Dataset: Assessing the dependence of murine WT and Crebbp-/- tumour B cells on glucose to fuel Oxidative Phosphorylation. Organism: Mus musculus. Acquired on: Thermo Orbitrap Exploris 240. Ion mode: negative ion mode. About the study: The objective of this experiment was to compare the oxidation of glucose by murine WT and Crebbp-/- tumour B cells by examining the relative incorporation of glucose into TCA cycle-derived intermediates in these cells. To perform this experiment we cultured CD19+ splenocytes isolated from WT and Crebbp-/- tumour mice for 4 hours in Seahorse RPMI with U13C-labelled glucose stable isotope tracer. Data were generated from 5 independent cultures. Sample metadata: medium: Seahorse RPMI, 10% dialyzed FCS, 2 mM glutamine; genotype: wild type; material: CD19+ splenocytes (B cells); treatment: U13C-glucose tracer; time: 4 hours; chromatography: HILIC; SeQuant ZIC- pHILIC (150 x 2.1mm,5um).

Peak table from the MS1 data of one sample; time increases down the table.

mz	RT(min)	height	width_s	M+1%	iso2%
229.062	12.60	3.1e4	12	-	-
117.929	12.62	4.6e5	4	-	-
192.911	12.62	2.9e5	4	-	-
114.934	12.62	2.1e5	4	-	-
273.883	12.62	1.5e5	4	-	-
196.903	12.62	1.3e5	4	-	-
118.927	12.62	1.0e5	3	-	-
350.860	12.62	9.1e4	5	-	-
118.918	12.62	7.8e4	4	-	-
274.880	12.62	5.2e4	9	-	-
117.929	12.70	1.9e5	5	-	-
273.883	12.70	8.2e4	5	-	-
114.934	12.70	7.9e4	5	-	-
272.883	12.72	4.7e5	4	-	-
196.903	12.72	8.4e4	4	-	-
350.860	12.72	6.1e4	5	-	-
196.910	12.72	5.9e4	4	-	-
165.058	12.78	7.3e4	28	-	-
162.960	12.83	7.9e4	21	-	-
350.860	12.83	6.1e4	5	-	-
162.960	13.03	8.0e4	22	-	-
140.966	13.04	4.5e4	211	-	-
81.046	13.11	5.4e5	7	-	-
117.929	13.12	4.5e5	4	-	-
192.911	13.12	3.4e5	4	-	-
114.934	13.12	2.0e5	4	-	-
196.903	13.12	1.8e5	4	-	-
273.883	13.12	1.7e5	4	-	-
118.927	13.12	1.1e5	8	-	-
350.860	13.12	1.0e5	6	-	-
118.918	13.12	8.7e4	4	-	-
266.038	13.22	3.8e4	107	-	-
165.058	13.25	6.9e4	22	-	-
206.047	13.27	1.8e5	258	-	-
74.994	13.29	9.3e4	272	-	-
162.960	13.34	7.8e4	7	-	-
305.994	13.38	5.1e4	183	-	-
268.071	13.42	5.1e4	204	-	-
377.142	13.43	5.4e4	239	-	-
408.891	13.43	5.0e4	157	-	-
165.058	13.46	6.8e4	18	-	-
117.929	13.48	4.8e5	4	-	-
192.911	13.48	3.0e5	4	-	-
114.934	13.48	2.3e5	4	-	-
196.903	13.48	1.3e5	4	-	-
273.883	13.48	1.3e5	5	-	-
118.927	13.48	1.3e5	5	-	-
118.918	13.48	8.9e4	4	-	-
350.860	13.48	7.5e4	7	-	-
81.046	13.51	5.0e5	21	-	-
386.182	13.51	3.1e4	216	-	-
240.143	13.51	3.0e4	289	-	-
330.914	13.61	3.7e4	54	-	-
234.926	13.63	3.4e4	166	-	-
406.902	13.64	1.6e5	83	-	-
371.966	13.64	3.1e4	153	-	-
580.258	13.66	1.8e5	287	-	-
240.022	13.74	4.6e4	198	-	-
90.971	13.81	3.1e5	302	-	-
430.873	13.81	3.4e4	138	-	-
117.929	13.82	4.9e5	4	-	-
192.911	13.82	3.5e5	4	-	-
114.934	13.82	2.2e5	4	-	-
196.903	13.82	1.5e5	4	-	-
273.883	13.82	1.3e5	5	-	-
118.927	13.82	1.3e5	7	-	-
118.918	13.82	1.1e5	6	-	-
350.860	13.82	7.1e4	9	-	-
407.902	13.84	3.5e4	113	-	-
81.046	13.85	5.0e5	73	-	-
581.262	13.87	4.9e4	235	-	-
328.925	13.94	2.1e5	92	-	-
162.960	13.95	9.4e4	29	-	-
250.948	14.00	2.3e5	119	-	-
329.925	14.02	3.6e4	115	-	-
332.896	14.07	4.6e4	98	-	-
172.970	14.08	1.4e5	118	-	-
195.906	14.12	6.4e5	4	-	-
272.883	14.12	4.4e5	4	-	-
117.929	14.12	3.2e5	4	-	-
192.911	14.12	1.8e5	4	-	-
114.934	14.12	1.2e5	4	-	-
273.883	14.12	9.0e4	6	-	-
196.903	14.12	8.5e4	4	-	-
261.132	14.13	4.4e4	238	-	-
162.960	14.17	1.0e5	9	-	-
314.886	14.18	9.7e4	98	-	-
154.960	14.23	5.4e4	101	-	-
168.961	14.34	3.5e4	70	-	-
392.863	14.36	3.6e4	99	-	-
162.960	14.38	1.2e5	13	-	-
170.102	14.39	3.3e4	251	-	-
94.993	14.44	4.1e5	122	-	-
162.960	14.49	1.5e5	7	-	-
117.929	14.51	3.2e5	4	-	-
272.883	14.51	3.0e5	4	-	-
192.911	14.51	2.3e5	4	-	-
114.934	14.51	1.6e5	8	-	-
196.903	14.51	9.8e4	4	-	-
118.918	14.51	6.6e4	4	-	-
273.883	14.51	5.7e4	4	-	-
473.283	14.51	4.5e4	4	-	-
250.037	14.54	7.3e4	250	-	-
254.919	14.56	1.5e5	119	-	-
156.943	14.59	1.3e5	223	-	-
162.960	14.62	2.8e5	8	-	-
354.878	14.64	6.6e4	61	-	-
376.860	14.65	5.0e4	37	-	-
602.241	14.65	3.7e4	192	-	-
336.868	14.65	3.2e4	65	-	-
194.952	14.67	1.2e5	86	-	-
117.929	14.70	9.3e4	4	-	-
294.912	14.70	7.2e4	48	-	-
222.915	14.73	1.9e5	65	-	-
180.958	14.77	9.7e4	67	15	-
234.945	14.77	8.3e4	25	-	-
196.936	14.77	6.1e4	47	-	-
280.873	14.77	4.1e4	42	-	-
346.845	14.77	3.5e4	21	-	-
272.019	14.78	8.3e4	64	-	-
316.894	14.78	4.1e4	22	-	-
460.842	14.80	3.1e4	18	-	-
100.986	14.82	4.0e5	18	-	-
195.906	14.82	2.3e5	4	-	-
117.929	14.82	1.7e5	4	-	-
192.911	14.82	7.4e4	4	-	-
300.917	14.82	5.4e4	19	-	-
262.907	14.83	1.8e5	25	-	-
312.011	14.86	1.8e5	26	-	-
224.916	14.86	1.6e5	26	-	-
204.913	14.86	7.4e4	28	-	-
178.934	14.86	4.0e4	24	-	-
246.930	14.88	1.0e5	26	-	-
244.906	14.88	9.6e4	23	-	-
418.866	14.88	4.9e4	11	-	-
312.902	14.88	4.6e4	21	-	-
355.878	14.88	4.1e4	14	-	-
406.881	14.88	3.2e4	9	-	-
527.973	14.88	3.1e4	10	-	-
328.879	14.90	1.6e5	19	-	-
264.908	14.90	1.5e5	19	-	-
377.983	14.90	1.2e5	20	-	-
394.851	14.90	1.1e5	15	-	-
417.975	14.90	7.8e4	19	-	-
286.922	14.90	4.9e4	21	-	-
288.887	14.90	4.3e4	12	-	-
370.872	14.91	1.3e5	11	-	-
310.878	14.91	9.6e4	15	-	-
350.870	14.91	9.6e4	12	-	-
434.843	14.91	9.3e4	10	-	-
304.901	14.91	7.3e4	13	-	-
352.894	14.91	6.8e4	23	-	-
483.947	14.91	6.0e4	12	-	-
458.826	14.91	5.7e4	9	-	-
589.911	14.91	4.8e4	9	-	-
388.864	14.91	3.2e4	8	-	-
441.847	14.91	3.0e4	5	-	-
291.895	14.93	1.5e5	9	-	-
436.844	14.93	1.4e5	8	-	-
416.842	14.93	9.3e4	10	-	-
336.889	14.93	9.0e4	8	-	-
303.903	14.93	8.6e4	8	-	-
456.834	14.93	7.7e4	8	-	-
500.815	14.93	7.6e4	8	-	-
258.909	14.93	5.6e4	9	-	-
522.806	14.93	5.3e4	7	-	-
412.886	14.93	5.0e4	9	-	-
611.956	14.93	4.2e4	9	-	-
606.779	14.93	4.0e4	6	-	-
320.903	14.93	3.4e4	4	-	-
391.867	14.93	3.1e4	5	-	-
240.950	14.93	3.0e4	14	-	-
383.878	14.93	3.0e4	5	-	-
562.799	14.93	3.0e4	9	-	-
364.879	14.93	3.0e4	6	-	-
344.877	14.94	1.8e5	8	-	-
364.873	14.94	1.7e5	8	-	-
311.891	14.94	1.5e5	8	-	-
417.855	14.94	1.3e5	8	-	-
372.893	14.94	1.1e5	10	-	-
409.867	14.94	1.0e5	8	-	-
375.869	14.94	9.6e4	7	-	-
356.885	14.94	9.1e4	8	-	-
442.853	14.94	8.0e4	6	-	-
438.865	14.94	7.9e4	8	-	-
323.883	14.94	7.8e4	8	-	-
564.791	14.94	7.1e4	12	-	-
331.894	14.94	5.3e4	6	-	-
417.862	14.94	5.1e4	8	-	-
250.920	14.94	4.3e4	7	-	-
346.888	14.94	4.2e4	7	-	-
628.770	14.94	4.1e4	7	-	-
646.785	14.94	4.0e4	6	-	-
540.820	14.94	3.6e4	8	-	-
210.081	14.94	3.6e4	7	-	-
352.863	14.94	3.6e4	6	-	-
523.940	14.94	3.5e4	7	-	-
393.852	14.94	3.4e4	5	-	-
320.874	14.94	3.3e4	9	-	-
542.809	14.94	3.0e4	8	-	-
